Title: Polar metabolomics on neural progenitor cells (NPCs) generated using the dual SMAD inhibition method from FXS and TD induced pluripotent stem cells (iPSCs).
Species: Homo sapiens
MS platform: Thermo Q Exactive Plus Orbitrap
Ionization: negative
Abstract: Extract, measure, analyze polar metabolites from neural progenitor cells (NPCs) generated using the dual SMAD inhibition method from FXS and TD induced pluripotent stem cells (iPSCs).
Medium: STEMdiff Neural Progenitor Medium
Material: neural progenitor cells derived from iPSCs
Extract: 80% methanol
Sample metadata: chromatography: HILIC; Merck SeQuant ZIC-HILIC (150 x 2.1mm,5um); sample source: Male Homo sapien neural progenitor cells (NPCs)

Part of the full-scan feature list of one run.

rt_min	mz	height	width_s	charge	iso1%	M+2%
7.43	429.068	2.1e5	6	-	-	-
7.43	343.004	1.8e5	6	-	-	-
7.43	154.927	1.7e5	6	-	-	-
7.43	305.045	1.6e5	13	-	-	-
7.43	165.836	1.6e5	11	-	-	-
7.43	372.971	1.6e5	14	-	-	-
7.43	156.040	1.5e5	9	-	-	-
7.44	238.007	4.2e5	6	-	-	-
7.44	428.072	1.4e5	6	-	-	-
7.46	209.934	7.2e5	23	-	-	-
7.46	475.110	5.7e5	6	1	19	-
7.46	138.874	5.5e5	9	-	-	-
7.46	136.876	5.2e5	10	-	-	-
7.46	162.841	3.9e5	20	-	-	-
7.46	287.911	3.3e5	20	-	-	-
7.46	418.112	2.8e5	7	-	-	-
7.46	134.864	2.7e5	21	-	-	-
7.46	211.931	2.2e5	11	-	-	-
7.46	288.909	9.5e5	20	-	-	-
7.46	362.026	5.6e5	7	-	-	-
7.46	441.000	3.6e5	5	1	17	-
7.46	270.798	3.6e5	10	-	-	-
7.46	233.924	3.2e5	19	-	-	-
7.46	474.114	2.7e5	6	-	-	-
7.46	406.902	2.6e5	12	-	-	-
7.46	448.986	2.1e5	9	-	-	-
7.46	483.096	1.6e5	7	-	-	-
7.46	338.966	1.6e5	6	-	-	-
7.46	266.039	1.6e5	9	-	-	-
7.48	371.008	6.2e5	7	1	14	-
7.48	152.883	6.1e5	10	-	-	-
7.48	267.035	5.4e5	9	-	-	-
7.48	150.885	4.9e5	13	-	-	-
7.48	169.097	4.4e5	19	-	-	-
7.48	294.993	3.6e5	20	-	-	-
7.48	370.012	3.1e5	7	-	-	-
7.48	266.804	3.1e5	10	-	-	-
7.48	249.024	2.8e5	6	-	-	-
7.48	311.042	2.8e5	10	-	-	-
7.48	140.871	2.3e5	7	-	-	-
7.48	445.158	2.2e5	8	1	23	-
7.48	212.928	2.2e5	7	-	-	-
7.48	145.061	2.1e5	10	-	-	-
7.48	440.872	1.9e5	13	-	-	-
7.48	110.925	1.7e5	24	-	-	-
7.48	289.908	1.7e5	14	-	-	-
7.48	163.839	1.5e5	7	-	-	-
7.48	262.784	1.3e5	9	-	-	-
7.49	389.019	4.9e5	9	-	-	-
7.49	268.801	4.3e5	11	-	-	-
7.49	388.023	2.7e5	7	-	-	-
7.49	293.031	1.7e5	9	-	-	-
7.49	466.996	1.7e5	7	-	-	-
7.51	320.092	9.4e5	7	1	18	-
7.51	164.839	3.2e5	20	-	-	-
7.51	206.071	3.1e5	11	-	-	-
7.51	192.889	2.9e5	16	-	-	-
7.51	154.880	2.0e5	10	-	-	-
7.51	251.105	2.0e5	4	-	-	-
7.51	154.915	1.4e5	9	-	-	-
7.51	112.922	1.3e5	10	-	-	-
7.53	311.912	8.0e5	17	-	-	-
7.53	246.057	7.5e5	18	-	-	-
7.53	220.048	7.1e5	10	1	18	-
7.53	134.882	6.5e5	17	-	-	-
7.53	174.946	4.3e5	17	-	-	-
7.53	190.892	3.2e5	10	-	-	-
7.53	248.054	3.0e5	20	1	21	-
7.53	335.902	2.9e5	13	-	-	-
7.53	343.051	1.6e5	19	-	-	-
7.53	243.045	1.5e5	10	-	-	-
7.55	276.931	1.1e6	17	-	-	-
7.55	336.898	8.4e5	17	1	37	15
7.55	329.923	8.1e5	16	-	-	-
7.55	133.886	4.0e5	17	-	-	-
7.55	364.889	3.9e5	17	-	-	-
7.55	380.905	2.8e5	13	-	-	-
7.55	269.014	2.5e5	11	-	-	-
7.55	277.931	2.2e5	16	-	-	-
7.55	379.909	2.1e5	11	-	-	-
7.55	260.918	1.9e5	16	-	-	-
7.55	233.934	1.4e5	13	-	-	-
7.56	275.935	3.1e5	17	-	-	-
7.56	315.905	1.9e5	19	-	-	-
7.56	302.928	1.9e5	10	1	21	-
7.56	396.865	1.9e5	17	1	27	24
7.56	434.893	1.5e5	13	1	40	41
7.58	96.921	1.2e6	19	-	-	-
7.58	78.958	8.8e5	17	-	-	-
7.58	217.082	5.1e5	16	-	-	-
7.58	259.921	3.4e5	16	1	14	-
7.58	292.891	2.2e5	17	-	-	-
7.58	399.144	2.2e5	15	1	18	-
7.58	103.039	1.7e5	7	-	-	-
7.58	161.056	1.4e5	7	-	-	-
7.58	278.929	1.4e5	16	-	-	-
7.58	390.886	1.3e5	14	1	27	-
7.58	245.125	1.1e6	12	1	10	-
7.58	254.938	5.5e5	13	-	-	-
7.58	257.925	4.7e5	16	-	-	-
7.58	239.115	1.9e5	10	-	-	-
7.58	370.868	1.8e5	16	-	-	-
7.60	326.065	8.4e5	10	1	16	-
7.60	108.901	3.4e5	20	-	-	-
7.60	253.941	3.0e5	13	-	-	-
7.60	310.902	2.9e5	16	-	-	-
7.60	200.950	2.2e5	14	-	-	-
7.60	234.921	2.1e5	17	-	-	-
7.60	356.915	1.7e5	13	-	-	-
7.60	348.888	1.7e5	17	-	-	-
7.60	346.891	4.3e5	16	-	-	-
7.60	286.880	2.4e5	13	-	-	-
7.62	187.062	1.2e6	6	-	-	-
7.62	172.062	1.2e6	6	-	-	-
7.62	173.046	1.1e6	6	-	-	-
7.62	146.035	1.0e6	6	-	-	-
7.62	119.024	1.0e6	6	-	-	-
7.62	197.957	8.7e5	14	-	-	-
7.62	133.039	8.4e5	6	-	-	-
7.62	228.089	7.8e5	4	-	-	-
7.62	225.089	7.1e5	3	-	-	-
7.62	213.089	7.1e5	6	-	-	-
7.62	201.077	7.0e5	6	-	-	-
7.62	188.057	6.0e5	6	-	-	-
7.62	205.072	5.6e5	4	-	-	-
7.62	212.094	5.5e5	6	-	-	-
7.62	200.057	5.4e5	6	-	-	-
7.62	133.059	5.4e5	6	-	-	-
7.62	156.056	4.8e5	4	-	-	-
7.62	135.055	4.7e5	6	-	-	-
7.62	89.013	4.6e5	6	-	-	-
7.62	162.030	4.5e5	6	-	-	-
7.62	243.100	4.4e5	3	-	-	-
7.62	255.100	4.3e5	4	-	-	-
7.62	135.019	4.2e5	6	-	-	-
7.62	203.057	4.2e5	4	-	-	-
7.62	232.084	4.2e5	3	-	-	-
7.62	229.084	4.1e5	3	-	-	-
7.62	230.104	4.1e5	4	-	-	-
7.62	241.084	4.1e5	4	-	-	-
7.62	196.063	4.1e5	14	-	-	-
7.62	242.104	3.9e5	4	-	-	-
7.62	239.105	3.8e5	4	-	-	-
7.62	226.073	3.6e5	4	-	-	-
7.62	199.953	3.5e5	14	-	-	-
7.62	153.029	3.5e5	4	-	-	-
7.62	223.073	3.3e5	3	-	-	-
7.62	94.003	3.1e5	6	-	-	-
7.62	244.084	3.0e5	4	-	-	-
7.62	253.084	2.8e5	4	-	-	-
7.62	252.065	2.7e5	3	-	-	-
7.62	267.100	2.6e5	4	-	-	-
7.62	259.095	2.6e5	4	-	-	-
7.62	218.104	2.5e5	6	-	-	-
7.62	243.065	2.5e5	3	-	-	-
7.62	227.069	2.4e5	4	-	-	-
7.62	231.099	2.3e5	4	-	-	-
7.62	258.100	2.3e5	3	-	-	-
7.62	286.070	2.3e5	7	-	-	-
7.62	100.003	2.2e5	9	-	-	-
7.62	269.116	2.2e5	4	-	-	-
7.62	266.081	2.2e5	4	-	-	-
7.62	296.126	2.0e5	3	-	-	-
7.62	279.034	1.9e5	7	-	-	-
7.62	112.998	1.9e5	24	-	-	-
7.62	174.040	1.9e5	6	-	-	-
7.62	273.111	1.9e5	4	-	-	-
7.62	234.099	1.9e5	3	-	-	-
7.62	225.054	1.8e5	4	-	-	-
7.62	229.072	1.8e5	3	-	-	-
7.62	294.111	1.8e5	4	-	-	-
7.62	236.078	1.8e5	13	-	-	-
7.62	80.024	1.7e5	6	-	-	-
7.62	229.049	1.7e5	3	-	-	-
7.62	238.084	1.7e5	3	-	-	-
7.62	264.100	1.7e5	3	-	-	-
7.62	281.116	1.6e5	3	-	-	-
7.62	245.115	1.6e5	10	-	-	-
7.62	226.109	1.6e5	3	-	-	-
7.62	221.067	1.6e5	4	-	-	-
7.62	282.076	1.5e5	3	-	-	-
7.62	239.069	1.5e5	4	-	-	-
7.62	278.116	1.4e5	3	-	-	-
7.62	242.068	1.4e5	3	-	-	-
7.62	257.080	1.4e5	3	-	-	-
7.62	245.079	1.4e5	3	-	-	-
7.62	256.084	1.4e5	3	-	-	-
7.62	241.120	1.4e5	3	-	-	-
7.62	242.961	1.4e5	13	-	-	-
7.62	231.088	1.4e5	3	-	-	-
7.62	223.083	1.4e5	4	-	-	-
7.62	238.073	1.4e5	3	-	-	-
7.62	284.091	1.4e5	3	-	-	-
7.62	271.095	1.3e5	11	-	-	-
7.62	308.126	1.3e5	3	-	-	-
7.63	321.049	4.0e5	12	-	-	-
7.63	251.945	3.8e5	13	-	-	-
7.65	130.050	9.2e5	11	-	-	-
7.65	112.984	6.3e5	21	-	-	-
7.65	280.030	5.3e5	10	-	-	-
7.65	328.062	2.5e5	9	-	-	-
7.65	72.942	2.1e5	6	-	-	-
7.65	236.928	2.0e5	14	-	-	-
7.65	278.938	1.6e5	13	-	-	-
7.65	234.931	5.2e5	13	-	-	-
7.65	288.877	2.1e5	11	-	-	-
7.67	144.869	1.0e6	17	-	-	-
7.67	105.018	7.3e5	21	-	-	-
7.67	148.863	4.3e5	16	-	-	-
7.67	154.946	2.5e5	19	-	-	-
7.67	366.886	1.8e5	19	-	-	-
7.68	358.126	1.6e5	14	-	-	-
7.70	146.866	1.1e6	17	-	-	-
7.70	172.957	9.4e5	20	-	-	-
7.70	132.945	6.0e5	16	-	-	-
7.70	160.061	5.6e5	13	-	-	-
7.70	234.002	4.0e5	10	-	-	-
7.70	205.052	3.4e5	7	-	-	-
7.70	364.106	3.2e5	10	1	14	-
7.70	284.030	2.7e5	6	-	-	-
7.70	134.942	1.8e5	14	-	-	-
7.70	344.110	1.7e5	11	-	-	-
7.70	165.836	1.6e5	6	-	-	-
7.70	306.077	9.9e5	18	1	12	-
7.70	293.081	1.9e5	5	-	-	-
7.70	328.168	1.8e5	23	1	29	51
7.70	265.019	1.5e5	7	-	-	-
7.72	88.003	8.8e5	26	-	-	-
7.72	192.066	7.1e5	26	-	-	-
7.72	244.023	7.0e5	10	-	-	-
7.72	360.011	6.4e5	5	-	-	-
7.72	146.045	5.1e5	17	-	-	-
7.72	438.984	3.7e5	6	-	-	-
7.72	241.029	3.6e5	7	-	-	-
7.72	211.931	3.4e5	6	-	-	-
7.72	130.013	3.1e5	13	-	-	-
7.72	470.083	3.0e5	3	-	-	-
7.72	239.077	2.8e5	15	-	-	-
7.72	464.981	2.4e5	9	-	-	-
7.72	268.901	2.4e5	12	-	-	-
7.72	235.999	1.9e5	10	-	-	-
7.72	382.075	1.8e5	7	-	-	-
7.72	387.003	1.7e5	6	-	-	-
7.72	506.059	1.7e5	4	-	-	-
7.72	412.072	1.7e5	6	-	-	-
7.72	163.839	1.6e5	6	-	-	-
7.72	210.842	1.6e5	6	-	-	-
7.72	225.054	1.5e5	6	-	-	-
7.72	363.109	1.4e5	7	-	-	-
7.72	223.008	1.3e5	6	-	-	-
7.72	471.079	5.3e5	4	-	-	-
7.72	507.055	3.8e5	6	-	-	-
7.72	293.010	3.2e5	24	-	-	-
7.72	246.020	2.2e5	9	-	-	-
7.72	377.086	2.1e5	20	-	-	-
7.72	396.984	1.9e5	4	1	17	47
7.72	295.007	1.3e5	24	-	-	-
7.74	190.035	1.1e6	57	-	-	-
7.74	206.030	1.0e6	27	-	-	-
7.74	83.012	7.0e5	45	-	-	-
7.74	162.838	6.2e5	10	-	-	-
7.74	245.007	5.5e5	5	-	-	-
7.74	347.075	3.4e5	13	-	-	-
7.74	234.015	3.4e5	5	-	-	-
7.74	161.008	3.3e5	10	-	-	-
7.74	124.987	2.4e5	47	-	-	-
7.74	228.981	2.0e5	7	-	-	-
7.74	197.092	1.9e5	10	-	-	-
7.74	170.996	1.9e5	11	-	-	-
7.74	107.036	1.6e5	6	-	-	-
7.74	247.004	1.6e5	7	-	-	-
7.74	236.012	1.4e5	6	-	-	-
7.74	349.072	1.4e5	11	-	-	-
7.74	136.862	1.3e5	9	-	-	-
7.74	403.081	1.3e5	4	-	-	-
7.75	369.121	2.4e5	21	1	26	-
7.77	169.833	4.5e5	9	-	-	-
7.77	171.102	2.2e5	30	-	-	-
7.77	214.996	1.5e5	7	-	-	-
7.77	269.116	1.5e5	21	-	-	-
7.77	366.057	1.3e5	6	-	-	-
7.79	197.807	8.1e5	11	-	-	-
7.79	195.810	7.2e5	10	-	-	-
7.79	199.804	4.7e5	9	-	-	-
7.79	143.070	1.9e5	31	-	-	-
7.79	295.055	1.4e5	7	-	-	-
7.81	102.018	7.9e5	42	-	-	-
7.81	176.009	6.3e5	8	-	-	-
7.81	211.001	3.6e5	14	-	-	-
7.81	178.006	2.2e5	6	-	-	-
7.81	144.065	2.0e5	11	-	-	-
7.81	686.099	1.6e5	11	-	-	-
7.84	74.023	1.2e6	41	-	-	-
7.84	142.050	9.0e5	27	-	-	-
7.84	664.118	8.7e5	10	1	27	6
7.84	116.034	7.3e5	27	-	-	-
7.84	237.124	6.9e5	37	-	-	-
7.84	116.070	6.4e5	95	-	-	-
7.84	158.081	2.0e5	27	-	-	-
7.84	103.039	1.8e5	24	-	-	-
7.84	249.149	1.4e5	10	-	-	-
7.84	164.071	1.3e5	18	-	-	-
7.84	383.100	1.1e6	9	1	14	3
7.84	306.100	3.0e5	14	-	-	-
7.84	299.025	2.2e5	8	-	-	-
7.84	259.091	1.4e5	4	-	-	-
7.86	149.046	1.1e6	11	-	-	-
7.86	202.073	1.0e6	10	-	-	-
7.86	172.062	1.0e6	11	-	-	-
7.86	187.062	1.0e6	17	-	-	-
7.86	75.007	1.0e6	37	-	-	-
7.86	138.066	1.0e6	11	-	-	-
7.86	137.034	9.6e5	16	-	-	-
7.86	173.082	9.2e5	11	-	-	-
7.86	177.077	9.0e5	18	-	-	-
7.86	116.024	9.0e5	10	-	-	-
7.86	160.051	9.0e5	16	-	-	-
7.86	193.064	8.8e5	10	-	-	-
7.86	94.003	8.5e5	7	-	-	-
7.86	216.088	7.5e5	11	-	-	-
7.86	164.045	7.5e5	17	-	-	-
7.86	120.019	6.8e5	10	-	-	-
7.86	133.039	6.7e5	10	-	-	-
7.86	190.073	6.7e5	13	-	-	-
7.86	119.024	6.5e5	16	-	-	-
7.86	135.055	6.4e5	14	-	-	-
7.86	188.057	6.2e5	8	-	-	-
7.86	228.088	6.1e5	10	-	-	-
7.86	108.055	6.1e5	11	-	-	-
7.86	139.050	6.0e5	17	-	-	-
7.86	184.062	5.9e5	16	-	-	-
7.86	113.034	5.6e5	11	-	-	-
7.86	201.077	5.5e5	11	-	-	-
7.86	161.082	5.5e5	11	-	-	-
7.86	165.077	5.3e5	11	-	-	-
7.86	104.024	5.1e5	7	-	-	-
7.86	151.061	4.8e5	8	-	-	-
7.86	174.066	4.8e5	10	-	-	-
7.86	185.082	4.8e5	17	-	-	-
7.86	210.078	4.7e5	14	-	-	-
7.86	115.014	4.7e5	8	-	-	-
7.86	174.077	4.6e5	10	-	-	-
7.86	84.019	4.5e5	8	-	-	-
7.86	204.088	4.5e5	10	-	-	-
7.86	159.030	4.4e5	8	-	-	-
7.86	243.100	4.4e5	9	-	-	-
7.86	183.067	4.2e5	18	-	-	-
7.86	135.066	4.2e5	10	-	-	-
7.86	203.093	4.2e5	10	-	-	-
7.86	156.056	4.1e5	8	-	-	-
7.86	98.035	4.1e5	11	-	-	-
7.86	205.072	4.0e5	10	-	-	-
7.86	164.082	4.0e5	11	-	-	-
7.86	94.028	4.0e5	27	-	-	-
7.86	203.057	3.8e5	8	-	-	-
7.86	211.073	3.6e5	8	-	-	-
7.86	255.100	3.6e5	4	-	-	-
7.86	97.003	3.4e5	7	-	-	-
7.86	199.073	3.3e5	8	-	-	-
7.86	239.105	3.2e5	18	-	-	-
7.86	169.051	3.2e5	8	-	-	-
7.86	142.040	3.1e5	13	-	-	-
7.86	176.082	3.1e5	10	-	-	-
7.86	199.062	3.1e5	11	-	-	-
7.86	89.013	3.1e5	16	-	-	-
7.86	241.084	3.1e5	8	-	-	-
7.86	72.992	3.0e5	58	-	-	-
7.86	382.104	2.9e5	8	-	-	-
7.86	180.077	2.9e5	10	-	-	-
7.86	76.987	2.9e5	6	-	-	-
7.86	177.041	2.9e5	10	-	-	-
7.86	185.046	2.8e5	7	-	-	-
7.86	79.029	2.8e5	6	-	-	-
7.86	158.071	2.8e5	11	-	-	-
7.86	242.104	2.8e5	12	-	-	-
7.86	162.030	2.8e5	14	-	-	-
7.86	155.035	2.8e5	8	-	-	-
7.86	158.035	2.8e5	16	-	-	-
7.86	226.073	2.8e5	13	-	-	-
7.86	218.104	2.7e5	16	-	-	-
7.86	100.003	2.6e5	10	-	-	-
7.86	94.040	2.6e5	11	-	-	-
7.86	172.051	2.6e5	7	-	-	-
7.86	168.040	2.6e5	10	-	-	-
7.86	170.046	2.6e5	7	-	-	-
7.86	257.115	2.5e5	7	-	-	-
7.86	201.089	2.5e5	8	-	-	-
7.86	72.008	2.5e5	20	-	-	-
7.86	244.084	2.4e5	4	-	-	-
7.86	141.029	2.4e5	10	-	-	-
7.86	108.044	2.3e5	14	-	-	-
7.86	223.073	2.3e5	4	-	-	-
7.86	213.077	2.3e5	11	-	-	-
7.86	153.029	2.2e5	13	-	-	-
7.86	155.045	2.2e5	10	-	-	-
7.86	124.014	2.2e5	7	-	-	-
7.86	215.093	2.1e5	7	-	-	-
7.86	182.056	2.0e5	7	-	-	-
7.86	217.072	2.0e5	16	-	-	-
7.86	217.083	2.0e5	11	-	-	-
